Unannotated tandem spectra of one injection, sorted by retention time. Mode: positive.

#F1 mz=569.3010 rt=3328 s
[401.111,15];[457.174,100];[513.238,23]

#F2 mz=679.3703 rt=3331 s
[184.059,79];[309.237,24];[311.347,19];[313.148,15];[337.305,10];[353.281,17];[395.337,50];[415.465,12];[421.444,13];[437.404,18];
[449.433,15];[461.448,13];[486.138,11];[491.600,14];[493.170,15];[508.519,23];[525.555,10];[536.057,13];[537.266,9];[549.604,12];
[567.497,16];[575.698,11];[589.567,28];[591.465,10];[607.516,69];[614.718,11];[618.498,17];[621.450,70];[622.454,15];[623.453,49];
[626.439,9];[630.750,11];[647.595,10];[656.999,9];[661.445,33];[662.555,100]

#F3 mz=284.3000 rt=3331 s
[121.145,3];[142.112,4];[151.120,3];[158.143,4];[171.204,3];[179.173,4];[186.238,4];[199.251,4];[248.227,25];[249.246,59];
[256.273,6];[266.216,42];[267.257,100]

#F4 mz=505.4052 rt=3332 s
[249.292,3];[267.163,5];[277.165,5];[313.330,4];[389.347,4];[407.230,5];[415.256,5];[433.444,38];[449.434,5];[450.244,3];
[451.414,6];[459.433,6];[486.828,4];[487.465,100];[488.377,82]

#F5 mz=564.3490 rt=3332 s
[219.176,100];[260.167,28];[346.180,25]

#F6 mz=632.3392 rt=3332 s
[98.097,3];[156.140,37];[174.151,100];[175.154,8];[325.313,33];[326.316,9];[440.415,28];[441.415,9]

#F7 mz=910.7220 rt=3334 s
[228.164,19];[255.292,30];[264.875,17];[269.251,14];[283.271,42];[311.265,96];[474.212,35];[539.516,17];[541.350,24];[563.501,22];
[630.518,18];[643.382,12];[647.534,18];[650.676,51];[651.524,20];[655.847,23];[658.593,13];[691.376,18];[692.426,75];[704.590,28];
[711.520,34];[718.524,12];[748.768,20];[771.361,13];[781.516,25];[801.592,16];[806.450,21];[814.595,20];[825.054,29];[854.649,82];
[855.435,23];[863.362,13];[878.543,13];[881.948,14];[892.947,100];[893.734,57]

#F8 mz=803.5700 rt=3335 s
[184.076,16];[219.177,100];[220.180,85];[221.183,17];[274.207,5];[284.296,5];[304.784,5];[363.398,5];[411.792,4];[438.508,4];
[453.102,4];[511.609,5];[688.372,6]

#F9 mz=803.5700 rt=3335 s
[203.187,7];[204.239,6];[219.154,100];[220.155,74];[221.169,18];[729.961,7];[730.650,10];[785.588,14];[786.535,40]

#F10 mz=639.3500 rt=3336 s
[110.910,4];[127.849,3];[215.805,3];[245.179,5];[267.125,4];[331.133,17];[377.095,5];[381.294,4];[387.195,10];[394.095,5];
[395.098,6];[423.488,3];[433.160,18];[463.148,4];[526.188,13];[527.191,26];[539.933,4];[582.251,20];[583.255,100];[633.316,5]

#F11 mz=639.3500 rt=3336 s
[299.297,5];[327.354,4];[341.329,5];[387.263,6];[433.264,20];[567.543,5];[582.377,17];[583.316,100];[621.714,19];[622.429,84];
[623.358,5]

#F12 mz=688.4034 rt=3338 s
[183.090,4];[184.156,11];[363.391,4];[370.366,3];[376.379,5];[390.376,4];[396.279,4];[403.952,3];[429.319,7];[431.158,7];
[433.242,10];[434.212,5];[460.507,5];[519.938,5];[526.338,4];[540.779,4];[547.575,7];[559.693,4];[593.189,4];[601.521,3];
[611.568,6];[614.632,5];[615.535,4];[625.622,9];[627.573,4];[629.807,6];[632.478,36];[639.282,3];[643.715,4];[652.684,4];
[653.555,7];[658.318,5];[670.588,27];[671.620,100];[673.322,5];[679.852,5]

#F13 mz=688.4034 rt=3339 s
[184.171,6];[185.097,4];[407.415,4];[408.487,6];[415.361,4];[431.321,5];[432.138,7];[433.122,9];[471.538,5];[482.476,7];
[507.431,3];[547.482,10];[555.523,4];[585.287,6];[594.205,4];[601.548,4];[604.627,7];[615.623,8];[616.570,5];[625.745,11];
[630.558,3];[632.522,35];[642.628,4];[643.871,11];[652.877,5];[653.588,6];[656.551,9];[658.426,3];[670.062,9];[670.803,36];
[671.667,100];[679.629,4]

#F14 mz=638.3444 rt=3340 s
[393.091,8];[394.094,8];[525.189,7];[526.189,29];[581.249,14];[582.252,100];[632.324,3]

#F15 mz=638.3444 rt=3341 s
[526.228,5];[581.274,15];[582.289,100];[583.354,5];[621.305,79]

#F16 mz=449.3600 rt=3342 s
[85.098,32];[86.098,14];[99.079,18];[141.108,58];[142.096,38];[143.120,11];[149.031,8];[149.990,3];[167.112,4];[168.055,4];
[192.158,24];[193.182,4];[289.164,22];[290.159,47];[291.216,42];[297.269,22];[298.313,7];[307.129,14];[308.184,53];[309.205,62];
[377.339,9];[393.274,9];[395.392,32];[403.498,3];[413.482,15];[421.500,6];[431.487,100];[432.469,5];[433.201,4]

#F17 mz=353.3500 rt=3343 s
[93.070,7];[95.087,59];[97.102,42];[101.898,6];[103.076,9];[109.102,50];[111.118,25];[116.969,32];[123.118,32];[125.097,13];
[125.134,14];[126.122,9];[137.134,9];[149.133,10];[159.017,11];[159.140,9];[173.832,7];[235.152,8];[252.061,7];[257.192,13];
[277.102,7];[299.298,100];[335.335,20];[344.090,8]

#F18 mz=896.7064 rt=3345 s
[312.354,23];[398.452,16];[479.941,31];[510.409,26];[512.654,26];[514.030,15];[521.570,24];[528.421,15];[545.453,16];[583.669,17];
[617.461,22];[636.681,22];[638.833,21];[641.144,44];[656.614,19];[660.364,27];[676.291,18];[678.522,100];[679.775,18];[690.295,17];
[723.616,15];[743.272,20];[753.445,20];[773.677,42];[791.856,40];[811.728,38];[822.527,26];[838.633,17];[840.510,83];[851.942,41];
[856.700,46];[864.687,41];[867.196,34];[870.547,36];[878.755,83];[879.786,45]

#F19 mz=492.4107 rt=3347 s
[95.087,68];[97.102,86];[109.102,65];[111.118,64];[121.102,25];[123.118,48];[125.109,7];[125.134,25];[133.102,8];[135.118,16];
[137.134,23];[149.134,12];[151.149,16];[153.129,7];[163.150,11];[165.165,14];[175.150,8];[177.166,6];[179.145,8];[179.182,8];
[189.167,7];[191.181,6];[203.181,6];[221.192,6];[228.235,12];[375.401,16];[385.386,28];[393.413,53];[403.397,58];[421.409,40];
[437.131,7];[439.418,10];[439.452,7];[457.446,11];[475.456,18];[492.414,100]

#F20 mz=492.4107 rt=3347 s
[385.429,4];[403.421,37];[421.407,51];[437.209,4];[439.490,7];[448.391,100];[449.053,3];[457.450,3];[475.473,26]

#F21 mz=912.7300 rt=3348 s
[227.190,81];[255.200,100];[260.223,9];[311.303,6];[328.270,6];[334.090,7];[337.299,7];[341.277,7];[384.176,7];[387.386,9];
[435.488,7];[480.414,7];[499.409,10];[525.251,17];[533.508,7];[604.258,10];[631.053,7];[632.600,6];[652.655,16];[658.850,11];
[667.531,12];[673.380,10];[693.620,13];[694.242,6];[706.482,23];[756.554,9];[777.009,12];[787.021,14];[788.613,6];[842.853,9];
[857.932,7];[871.576,11];[877.591,13];[880.549,8];[894.711,30];[895.599,7]

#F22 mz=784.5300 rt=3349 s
[125.001,5];[184.075,100];[219.176,32];[220.180,25];[221.183,5];[260.167,13];[261.171,11];[303.173,4];[304.177,5];[346.180,4];
[347.183,5]

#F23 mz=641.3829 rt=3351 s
[195.013,33];[249.251,3];[267.199,57];[283.257,16];[284.281,3];[311.319,10];[339.960,39];[341.048,3];[359.303,5];[389.329,3];
[435.297,7];[480.467,5];[551.555,5];[564.468,3];[568.479,4];[584.437,5];[585.365,10];[597.417,5];[605.554,31];[609.229,4];
[622.649,17];[623.794,97];[624.427,100]

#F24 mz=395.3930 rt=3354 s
[97.129,14];[109.092,19];[111.120,14];[121.153,5];[123.126,15];[125.122,5];[135.145,6];[137.130,11];[149.160,8];[151.163,6];
[165.176,7];[177.133,4];[179.178,4];[191.209,3];[193.186,4];[205.257,4];[207.263,4];[219.205,4];[247.278,4];[261.318,3];
[269.334,3];[275.302,3];[277.308,4];[283.253,4];[297.281,3];[303.368,6];[311.343,4];[321.387,9];[323.403,9];[339.402,4];
[341.380,78];[359.414,58];[377.420,100]

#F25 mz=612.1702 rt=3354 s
[219.936,3];[241.062,3];[246.146,3];[293.734,4];[311.296,8];[316.873,3];[348.419,4];[359.795,4];[388.121,6];[414.443,3];
[443.183,8];[444.185,25];[445.188,28];[499.246,14];[500.248,90];[501.251,100];[506.465,3];[557.320,7]

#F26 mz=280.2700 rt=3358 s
[95.087,6];[97.102,3];[100.077,2];[109.102,7];[114.093,4];[121.102,4];[123.118,5];[128.108,5];[133.102,3];[135.118,4];
[137.134,3];[142.124,4];[147.118,3];[149.134,4];[151.150,5];[156.140,3];[161.134,3];[163.150,4];[165.165,5];[170.156,3];
[175.150,3];[179.181,4];[184.172,3];[189.166,2];[198.187,3];[221.229,2];[245.229,31];[263.240,54];[280.267,100]

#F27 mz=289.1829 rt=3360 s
[94.009,34];[95.076,40];[96.000,33];[98.985,100];[106.087,51];[109.102,47];[121.103,98];[135.119,60];[174.919,48];[176.934,41];
[224.969,59];[262.747,32];[275.109,78]

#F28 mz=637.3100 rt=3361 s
[393.091,7];[525.186,19];[581.250,100];[637.311,35]

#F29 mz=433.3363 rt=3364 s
[98.985,5];[109.102,3];[121.103,3];[147.118,6];[149.025,100];[245.000,9];[321.031,7];[377.094,12];[415.400,5]

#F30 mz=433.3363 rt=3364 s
[99.089,12];[141.104,63];[149.022,38];[275.245,98];[289.147,100];[293.261,18];[307.158,19];[321.055,11];[377.233,43];[415.500,26];
[416.498,6]

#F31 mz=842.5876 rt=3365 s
[184.060,21];[311.279,7];[338.102,6];[443.332,9];[487.518,13];[505.599,9];[523.120,7];[524.052,7];[542.779,7];[561.442,8];
[569.739,6];[579.262,9];[616.455,14];[622.480,6];[624.524,11];[635.409,6];[636.255,8];[649.320,6];[657.655,8];[698.885,6];
[701.774,6];[702.728,10];[735.684,14];[737.639,6];[750.455,19];[751.457,17];[757.459,13];[771.895,7];[782.739,8];[784.568,26];
[786.082,38];[787.394,100];[807.762,34];[824.273,45];[825.354,71];[833.810,8]

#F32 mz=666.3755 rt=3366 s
[147.118,3];[215.145,7];[223.054,17];[271.208,12];[279.117,22];[335.180,8];[377.095,4];[397.063,3];[433.158,29];[453.127,23];
[509.190,58];[565.255,8];[621.316,100]

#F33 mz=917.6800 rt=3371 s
[312.192,12];[366.273,12];[469.405,35];[470.402,100];[471.410,58];[491.318,11];[505.563,14];[557.536,13];[558.470,14];[566.439,19];
[592.570,19];[622.204,13];[636.543,16];[647.528,12];[651.372,28];[655.534,16];[677.001,13];[683.613,31];[699.773,11];[703.378,11];
[726.673,17];[727.434,11];[735.599,19];[774.554,23];[806.563,12];[832.728,11];[853.020,26];[857.887,15];[860.436,34];[861.555,21];
[862.482,25];[882.658,19];[885.641,23];[899.489,32];[900.554,61];[901.377,21]

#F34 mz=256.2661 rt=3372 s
[97.119,10];[102.025,41];[111.108,17];[116.128,42];[121.082,7];[125.168,9];[144.137,5];[147.176,11];[148.084,9];[154.075,8];
[158.176,17];[167.089,22];[177.131,7];[179.166,16];[182.139,21];[183.154,20];[183.934,33];[185.209,16];[186.211,32];[196.166,24];
[202.158,27];[210.118,15];[212.189,23];[218.252,10];[220.265,16];[227.174,8];[228.195,22];[238.236,100];[239.276,41];[246.791,11]

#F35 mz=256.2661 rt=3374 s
[71.104,8];[102.116,16];[110.125,6];[114.127,15];[115.154,7];[116.138,26];[124.119,9];[136.991,14];[158.168,22];[160.171,12];
[179.938,47];[193.063,6];[194.155,15];[197.242,5];[199.216,24];[200.205,4];[201.196,28];[232.971,5];[238.253,100];[239.116,42]

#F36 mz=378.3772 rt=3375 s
[114.117,100];[247.243,4];[265.170,5];[322.154,3];[333.346,7];[343.278,10];[359.427,5];[360.386,5];[361.346,24]

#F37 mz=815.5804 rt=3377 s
[116.969,20];[163.113,4];[184.075,38];[195.038,62];[219.176,100];[233.192,28];[531.223,3];[545.244,12];[563.253,11];[597.379,4];
[621.356,7]

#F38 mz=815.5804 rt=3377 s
[194.942,11];[203.091,5];[219.146,100];[233.120,32];[362.146,8];[524.344,11];[545.255,7];[563.274,4];[580.349,4];[596.340,3];
[597.461,5];[609.223,9];[621.364,12];[630.202,7];[741.854,4];[742.483,19];[797.713,13];[798.565,30]

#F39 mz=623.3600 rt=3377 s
[161.085,5];[173.027,4];[225.073,17];[226.066,9];[229.107,10];[230.087,5];[239.083,18];[240.098,11];[281.143,4];[282.145,3];
[295.146,3];[337.229,11];[338.213,14];[352.244,4];[415.262,66];[416.197,100];[417.172,21];[433.200,5];[434.171,6];[565.362,3];
[566.332,23];[567.342,6];[623.355,46]

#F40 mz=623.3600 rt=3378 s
[161.121,5];[173.037,4];[225.081,18];[226.079,10];[229.094,10];[230.105,6];[239.104,17];[240.081,10];[281.178,4];[282.177,3];
[337.235,11];[338.228,15];[351.239,3];[352.270,4];[415.268,69];[416.229,100];[417.183,17];[433.218,5];[434.213,7];[565.389,4];
[566.368,25];[567.348,5];[623.359,42]

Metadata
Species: Mus musculus
MS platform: LTQ Orbitrap Velos
Preparation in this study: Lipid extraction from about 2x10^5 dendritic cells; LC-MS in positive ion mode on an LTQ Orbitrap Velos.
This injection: treatment: untreated; time: 0 h; method: lipidomics, positive mode, LTQ Orbitrap Velos; material: dendritic cells
Dataset: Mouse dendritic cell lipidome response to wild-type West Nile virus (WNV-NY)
